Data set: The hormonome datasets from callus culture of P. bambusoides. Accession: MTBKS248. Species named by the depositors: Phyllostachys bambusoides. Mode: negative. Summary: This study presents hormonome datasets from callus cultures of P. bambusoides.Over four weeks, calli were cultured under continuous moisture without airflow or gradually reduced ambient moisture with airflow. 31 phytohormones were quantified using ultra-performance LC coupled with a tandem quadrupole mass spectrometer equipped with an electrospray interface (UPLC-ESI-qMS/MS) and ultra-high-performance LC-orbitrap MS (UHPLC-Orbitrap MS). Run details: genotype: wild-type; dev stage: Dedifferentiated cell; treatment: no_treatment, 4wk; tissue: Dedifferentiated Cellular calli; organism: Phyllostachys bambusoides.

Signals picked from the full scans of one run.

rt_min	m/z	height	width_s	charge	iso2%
6.74	289.050	2.4e3	4	-	-
6.74	289.113	3.4e3	7	-	-
6.76	291.181	1.2e5	6	-	-
6.77	289.152	2.8e3	4	-	-
6.83	289.049	2.1e3	5	-	-
6.85	291.073	2.5e3	3	-	-
6.85	289.120	1.2e4	18	-	-
6.88	291.096	8.3e5	5	-	-
6.90	291.181	1.0e5	4	-	-
6.91	289.084	1.3e4	6	-	-
6.91	289.183	8.4e3	6	-	-
6.92	289.061	3.2e3	3	-	-
6.93	291.053	4.4e3	9	-	-
6.93	291.128	3.3e3	5	-	-
6.93	289.144	2.5e3	3	-	-
6.96	291.145	1.5e5	7	-	-
6.99	289.049	2.1e3	3	-	-
6.99	291.159	2.5e3	5	-	-
7.00	289.012	7.2e3	12	-	-
7.02	291.181	1.2e5	5	-	-
7.05	291.171	3.4e4	5	-	-
7.05	291.071	1.0e4	8	-	-
7.05	289.166	2.0e6	6	-	-
7.08	291.135	1.7e5	19	-	-
7.10	289.092	2.3e5	5	-	-
7.10	291.109	4.0e4	8	-	-
7.15	289.202	1.0e3	3	-	-
7.15	291.160	1.8e3	3	-	-
7.18	291.091	9.5e4	8	-	-
7.19	289.121	4.2e3	5	-	-
7.19	289.109	2.3e3	2	-	-
7.22	291.145	2.9e5	5	-	-
7.26	289.166	3.3e6	5	-	-
7.26	291.171	6.2e4	5	-	-
7.27	291.099	2.7e4	7	-	-
7.31	291.161	1.3e3	3	-	-
7.33	289.069	3.0e3	2	-	-
7.34	291.123	1.8e3	6	-	-
7.38	291.125	1.4e3	2	-	-
7.39	291.160	2.5e3	5	-	-
7.39	289.121	1.2e4	6	-	-
7.40	289.062	1.4e4	23	-	-
7.41	291.125	1.7e3	2	-	-
7.43	289.130	2.8e5	8	-	-
7.48	289.112	3.2e3	3	-	-
7.52	137.049	6.0e3	4	-	-
7.52	137.052	4.3e3	4	-	-
7.53	140.986	3.4e4	2	-	-
7.55	137.097	1.1e3	4	-	-
7.55	141.056	2.0e4	10	-	-
7.55	137.061	3.0e3	6	-	-
7.56	141.092	1.3e4	6	-	-
7.60	141.019	2.1e4	71	-	-
7.60	137.036	3.4e3	11	-	-
7.60	140.986	4.4e4	6	-	-
7.61	136.991	3.9e3	10	-	-
7.62	137.004	3.2e3	33	-	-
7.65	141.002	4.9e2	2	-	-
7.65	137.020	2.6e4	7	-	-
7.68	140.994	6.7e2	3	-	-
7.73	141.056	1.3e4	2	-	-
7.75	137.097	1.1e3	6	-	-
7.76	137.061	2.6e3	10	-	-
7.79	140.986	4.9e4	10	-	-
7.80	137.036	3.1e3	6	-	-
7.80	137.061	3.1e3	4	-	-
7.81	141.050	1.9e4	6	-	-
7.82	136.991	2.9e3	3	-	-
7.83	137.020	2.6e3	2	-	-
7.84	140.986	4.8e4	10	-	-
7.85	141.017	4.6e4	71	-	-
7.85	137.036	3.3e3	8	-	-
7.87	137.020	1.9e3	3	-	-
7.88	137.061	3.6e3	5	-	-
7.88	136.991	3.1e3	2	-	-
7.91	140.994	4.3e2	2	-	-
7.92	136.999	1.2e3	19	-	-
7.95	136.991	2.8e3	3	-	-
7.97	136.974	1.4e3	6	-	-
7.97	141.031	4.0e3	29	-	-
7.99	136.991	3.3e3	24	-	-
7.99	141.069	1.1e3	2	-	-
8.01	137.036	3.0e3	5	-	-
8.03	141.050	8.6e5	7	-	-
8.03	137.061	4.1e3	6	-	-
8.06	137.019	9.2e2	3	-	-
8.08	137.044	1.2e3	3	-	-
8.08	137.029	1.2e3	6	-	-
8.11	141.067	1.1e3	3	-	-
8.11	137.024	2.0e5	20	-	-
8.13	141.031	4.2e3	9	-	-
8.14	140.994	6.6e2	3	-	-
8.20	140.986	5.3e4	7	-	-
8.22	137.061	3.5e3	18	-	-
8.22	140.994	7.4e2	5	-	-
8.24	141.002	6.0e2	6	-	-
8.24	137.044	1.6e3	8	-	-
8.26	137.097	1.9e3	7	-	-
8.27	141.031	3.7e3	17	-	-
8.29	141.092	1.3e4	19	-	-
8.31	137.036	3.3e3	17	-	-
8.37	136.999	1.4e3	24	-	-
8.38	141.056	1.2e4	19	-	-
8.38	137.036	2.6e3	4	-	-
8.38	141.002	2.4e3	8	-	-
8.43	140.986	4.7e4	6	-	-
8.46	137.049	1.6e3	7	-	-
8.47	137.052	1.2e3	7	-	-
8.52	137.036	2.9e3	13	-	-
8.56	141.056	8.3e3	4	-	-
8.58	136.991	3.0e3	18	-	-
8.59	137.097	8.5e2	7	-	-
8.60	141.056	8.3e3	2	-	-
8.62	141.092	2.0e4	7	-	-
8.64	140.986	5.0e4	9	-	-
8.66	137.061	2.3e3	4	-	-
8.67	137.044	6.8e2	3	-	-
8.72	347.162	2.0e5	3	-	-
8.73	347.118	6.4e4	6	-	-
8.77	349.105	9.8e3	15	-	-
8.77	347.148	1.4e4	6	-	-
8.79	349.223	1.0e4	8	-	-
8.80	347.172	1.0e6	5	-	-
8.81	349.177	5.4e4	5	-	-
8.82	349.187	8.3e4	6	-	-
8.82	349.115	2.5e4	8	-	-
8.86	347.162	5.7e4	4	-	-
8.87	347.089	1.4e5	4	-	-
8.88	349.151	4.3e5	6	-	-
8.94	346.995	8.4e4	48	-	-
8.97	347.056	3.3e3	10	-	-
9.00	347.099	5.4e3	10	-	-
9.02	347.190	1.8e4	5	-	-
9.03	347.126	3.0e4	11	-	-
9.05	349.163	2.3e6	5	-	-
9.06	347.007	1.9e3	4	-	-
9.09	347.081	2.2e4	6	-	-
9.15	349.041	2.8e3	4	-	-
9.16	349.070	2.7e3	3	-	-
9.16	347.162	8.5e4	5	-	-
9.16	349.105	5.0e3	4	-	-
9.21	349.094	2.1e5	5	-	-
9.22	347.145	1.6e3	4	-	-
9.23	349.187	1.3e5	15	-	-
9.25	347.227	2.0e3	4	-	-
9.27	346.962	3.0e3	6	-	-
9.31	347.099	4.5e3	6	-	-
9.35	347.126	3.2e4	12	-	-
9.37	347.031	4.0e3	5	-	-
9.40	347.135	5.2e5	5	-	-
9.41	349.141	2.5e4	6	-	-
9.44	347.117	1.6e4	7	-	-
9.45	347.198	3.0e3	17	-	-
9.49	347.099	3.4e3	6	-	-
9.49	347.078	2.1e4	4	-	-
9.55	174.041	2.6e3	6	-	-
9.56	179.108	2.5e3	9	-	-
9.57	179.083	2.2e3	5	-	-
9.63	179.088	9.7e4	5	-	-
9.64	174.049	1.4e3	6	-	-
9.66	179.030	7.1e2	2	-	-
9.71	179.119	1.0e4	5	-	-
9.71	178.999	4.0e3	119	-	-
9.75	174.020	1.8e3	17	-	-
9.75	174.049	1.1e3	3	-	-
9.76	179.083	9.4e2	5	-	-
9.76	179.091	5.7e2	2	-	-
9.79	174.078	9.5e2	6	-	-
9.83	174.085	1.3e5	6	-	-
9.84	178.943	5.6e2	3	-	-
9.85	178.994	3.8e3	119	-	-
9.85	179.046	2.4e3	22	-	-
9.88	174.122	9.5e3	5	-	-
9.90	178.978	3.4e4	84	-	-
9.90	174.097	2.0e3	6	-	-
9.95	174.020	1.5e3	6	-	-
9.97	178.958	9.4e2	3	-	-
9.99	174.049	1.2e3	8	-	-
10.00	179.108	1.9e3	10	-	-
10.04	179.083	1.5e3	8	-	-
10.04	174.122	1.2e3	2	-	-
10.04	173.995	7.9e2	3	-	-
10.08	179.035	1.6e5	8	-	-
10.10	174.097	8.2e2	5	-	-
10.12	174.020	1.5e3	5	-	-
10.12	174.122	9.1e2	3	-	-
10.12	179.048	5.9e4	6	-	-
10.18	179.083	1.1e3	3	-	-
10.18	178.958	7.5e2	3	-	-
10.20	179.002	2.9e3	5	-	-
10.22	179.010	1.0e4	38	-	-
10.28	179.119	1.4e4	6	-	-
10.31	174.097	3.3e3	8	-	-
10.38	174.122	6.9e3	7	-	-
10.39	179.083	9.2e2	4	-	-
10.43	179.072	4.5e4	9	-	-
10.44	173.995	8.8e2	4	-	-
10.48	179.083	8.1e2	2	-	-
10.48	179.030	6.2e2	2	-	-
10.48	179.065	5.7e2	3	-	-
